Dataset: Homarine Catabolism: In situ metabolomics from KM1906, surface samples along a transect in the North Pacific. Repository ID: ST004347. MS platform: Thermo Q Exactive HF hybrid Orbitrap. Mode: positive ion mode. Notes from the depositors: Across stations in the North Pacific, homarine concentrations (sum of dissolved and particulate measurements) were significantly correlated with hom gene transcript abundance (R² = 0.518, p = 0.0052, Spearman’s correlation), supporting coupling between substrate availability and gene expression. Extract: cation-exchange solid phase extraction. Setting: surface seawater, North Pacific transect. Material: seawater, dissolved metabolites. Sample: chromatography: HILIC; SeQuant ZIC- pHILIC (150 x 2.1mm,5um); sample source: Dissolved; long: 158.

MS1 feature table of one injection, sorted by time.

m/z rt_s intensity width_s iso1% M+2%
253.180 96 2.2e4 6 - -
270.207 96 2.0e4 11 - -
183.169 96 1.9e4 39 - -
316.189 97 5.7e4 12 - -
296.207 97 4.1e4 9 - -
286.202 97 3.7e4 20 - -
397.141 97 2.3e4 7 - -
294.228 97 2.0e4 11 - -
161.133 97 1.8e4 6 - -
98.985 98 7.9e4 9 - -
157.123 98 6.8e4 9 - -
91.042 98 5.7e4 20 - -
213.149 98 5.4e4 18 - -
266.160 98 4.2e4 10 - -
77.039 98 4.1e4 14 - -
159.031 98 3.6e4 21 - -
244.155 98 3.3e4 21 - -
223.133 98 3.2e4 7 - -
192.123 98 2.9e4 8 - -
272.222 98 2.8e4 12 - -
211.170 98 2.6e4 12 - -
391.961 98 2.5e4 7 - -
469.939 98 2.1e4 5 - -
234.170 98 2.1e4 10 - -
272.150 98 1.5e4 6 - -
111.081 99 7.2e4 16 - -
237.149 99 4.7e4 12 - -
249.170 99 4.6e4 7 - -
261.110 99 4.0e4 9 - -
216.123 99 3.4e4 15 - -
143.107 99 3.2e4 10 - -
324.238 99 2.7e4 7 - -
160.023 99 2.7e4 11 - -
142.004 99 2.5e4 10 - -
236.150 99 2.4e4 12 - -
185.118 100 8.3e4 8 - -
255.159 100 8.1e4 10 - -
280.212 100 7.3e4 11 - -
266.197 100 6.7e4 8 - -
216.160 100 6.5e4 11 - -
313.997 100 6.0e4 15 - -
225.149 100 5.8e4 17 - -
170.027 100 5.8e4 20 - -
177.149 100 5.8e4 8 - -
240.181 100 5.7e4 11 - -
309.227 100 5.7e4 7 - -
258.170 100 4.6e4 17 - -
326.254 100 3.9e4 7 - -
213.113 100 2.9e4 17 - -
332.148 100 2.5e4 5 - -
276.182 100 2.4e4 6 - -
312.217 100 2.4e4 15 - -
475.298 100 2.3e4 16 - -
109.065 101 7.4e4 8 - -
211.133 101 7.1e4 14 - -
172.170 101 6.4e4 8 - -
261.121 101 6.3e4 13 - -
183.138 101 5.8e4 13 - -
197.154 101 4.9e4 18 - -
155.070 101 4.8e4 12 - -
250.051 101 4.8e4 16 - -
288.181 101 3.2e4 21 - -
193.002 101 3.0e4 11 - -
302.197 101 2.8e4 11 - -
251.164 101 2.8e4 14 - -
360.181 101 2.7e4 12 - -
227.128 101 2.7e4 9 - -
256.191 101 2.5e4 10 - -
214.181 101 2.2e4 7 - -
81.071 101 2.2e4 11 - -
261.144 102 8.1e4 17 - -
147.102 102 5.6e4 5 - -
197.117 102 4.7e4 20 - -
178.123 102 4.7e4 17 - -
287.179 102 4.3e4 17 - -
159.158 102 4.2e4 12 - -
135.081 102 4.2e4 9 - -
237.091 102 3.7e4 7 - -
228.160 102 3.7e4 30 - -
88.051 102 3.0e4 25 - -
193.123 102 2.9e4 12 - -
302.233 102 2.8e4 14 - -
179.143 102 2.6e4 14 - -
195.102 102 2.4e4 6 - -
194.139 102 2.2e4 4 - -
258.054 102 2.2e4 12 - -
230.065 102 2.1e4 10 - -
282.192 102 1.9e4 6 - -
316.249 102 1.9e4 6 - -
296.243 103 7.0e4 7 - -
177.112 103 6.6e4 6 - -
233.079 103 6.5e4 6 - -
268.212 103 6.4e4 7 - -
288.217 103 4.7e4 17 - -
113.060 103 3.7e4 24 - -
84.058 103 3.6e4 41 - -
224.165 103 3.1e4 6 - -
186.186 103 3.1e4 27 - -
167.143 103 2.9e4 15 - -
120.081 103 2.5e4 17 - -
260.222 103 2.5e4 10 - -
205.086 103 2.0e4 9 - -
157.086 103 4.5e4 6 - -
143.126 103 4.3e4 14 - -
127.112 103 3.2e4 7 - -
181.158 103 2.4e4 8 - -
241.144 103 2.2e4 13 - -
123.081 104 6.5e4 29 - -
232.191 104 5.5e4 6 - -
227.164 104 5.0e4 11 - -
145.123 104 4.7e4 6 - -
151.097 104 3.7e4 17 - -
187.097 104 3.7e4 10 - -
236.186 104 3.4e4 6 - -
181.086 104 3.4e4 11 - -
214.144 104 3.3e4 17 - -
150.128 104 3.2e4 13 - -
242.175 104 3.0e4 12 - -
235.170 104 2.8e4 19 - -
246.207 104 2.6e4 10 - -
177.091 104 2.6e4 7 - -
252.067 104 2.4e4 6 - -
131.107 105 7.1e4 13 - -
290.233 105 3.7e4 6 - -
124.112 105 3.3e4 28 - -
476.307 105 2.9e4 7 - -
89.072 106 7.9e4 11 - -
172.146 106 6.4e4 9 - -
136.112 106 5.7e4 10 - -
145.134 106 5.3e4 6 - -
164.107 106 5.1e4 15 - -
232.155 106 4.2e4 27 - -
170.154 106 4.0e4 16 - -
254.223 106 3.4e4 8 - -
210.134 106 3.3e4 15 - -
314.233 106 3.1e4 15 - -
177.128 106 2.4e4 6 - -
121.065 106 2.0e4 10 - -
218.139 107 7.1e4 10 - -
130.123 107 6.9e4 7 - -
165.091 107 6.5e4 17 - -
133.101 107 5.0e4 15 - -
332.186 107 3.4e4 9 - -
217.191 107 3.3e4 8 - -
227.350 107 3.2e4 17 - -
243.244 107 3.0e4 12 - -
242.223 107 3.0e4 10 - -
243.207 107 2.5e4 6 - -
150.092 108 7.8e4 13 - -
379.332 108 7.7e4 7 - -
237.170 108 7.2e4 6 - -
141.114 108 6.5e4 11 - -
137.096 108 5.3e4 13 - -
135.096 108 5.2e4 5 - -
153.128 108 3.9e4 17 - -
260.186 108 3.9e4 32 - -
72.045 108 3.7e4 12 - -
113.097 108 3.7e4 6 - -
218.175 108 3.7e4 8 - -
708.512 108 3.7e4 31 - -
290.196 108 3.3e4 25 - -
204.123 108 3.2e4 16 - -
273.254 108 3.1e4 16 - -
86.097 109 5.6e4 8 - -
226.144 109 4.7e4 34 - -
286.156 109 4.6e4 16 - -
239.212 109 4.4e4 10 - -
119.086 109 4.1e4 28 - -
148.112 109 4.1e4 18 - -
210.149 109 4.0e4 16 - -
381.348 109 3.9e4 4 - -
318.028 109 3.9e4 29 - -
169.142 109 3.3e4 5 - -
147.081 109 2.2e4 40 - -
201.112 109 2.1e4 10 - -
122.097 110 7.1e4 8 - -
237.196 110 6.3e4 11 - -
176.107 110 6.3e4 9 - -
300.170 110 5.7e4 10 - -
93.070 110 4.6e4 7 - -
318.239 110 4.0e4 8 - -
114.105 110 3.3e4 10 - -
188.107 110 2.7e4 13 - -
339.088 110 2.5e4 11 - -
128.144 110 2.3e4 6 - -
139.112 111 8.0e4 16 - -
179.092 111 5.5e4 4 - -
173.117 111 4.7e4 8 - -
227.346 111 4.3e4 11 - -
165.102 111 4.2e4 7 - -
380.336 111 4.1e4 6 - -
268.180 111 3.5e4 8 - -
303.191 111 3.2e4 5 - -
183.149 111 3.1e4 46 - -
198.128 111 3.0e4 27 - -
134.097 111 2.1e4 7 - -
154.123 112 8.0e4 27 - -
230.140 112 6.8e4 36 - -
105.070 112 5.4e4 19 - -
160.133 112 5.2e4 25 - -
